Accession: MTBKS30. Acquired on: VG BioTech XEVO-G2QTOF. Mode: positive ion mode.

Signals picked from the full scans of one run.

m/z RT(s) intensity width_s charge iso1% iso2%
84.044 85 2.1e2 5 - - -
163.036 140 1.5e2 4 - - -
163.042 146 1.4e2 9 - - -
283.171 315 3.3e2 3 - - -
171.081 317 4.4e1 5 - - -
169.087 323 1.2e3 8 - - -
123.080 330 1.2e2 5 - - -
449.240 330 1.2e2 8 - - -
169.087 331 9.2e2 4 - - -
485.257 331 2.3e2 3 - - -
169.085 332 6.4e2 7 - - -
504.270 332 3.1e2 3 - - -
317.171 333 5.8e1 6 - - -
470.263 347 3.1e2 4 - - -
169.086 348 1.2e3 8 - - -
469.257 348 6.0e2 7 - - -
1171.481 348 5.7e2 7 - - -
735.316 348 3.8e1 6 - - -
487.271 349 3.3e2 5 - - -
451.243 349 3.0e2 6 - - -
1090.507 351 8.6e2 5 1 23 -
382.139 351 6.1e1 8 - - -
1072.508 352 1.1e2 6 - - -
1053.492 352 4.5e1 7 - - -
155.084 392 5.4e1 7 - - -
283.170 413 1.1e3 5 - - -
265.158 413 9.0e2 5 - - -
173.094 413 9.9e1 8 - - -
171.081 414 1.9e2 8 - - -
211.107 414 7.5e1 8 - - -
209.097 414 3.6e1 5 - - -
181.101 415 1.0e2 2 - - -
155.084 415 7.7e1 7 - - -
237.161 415 6.4e1 3 - - -
149.131 656 9.4e1 7 - - -
142.121 733 5.3e1 6 - - -
96.960 797 3.0e1 12 - - -
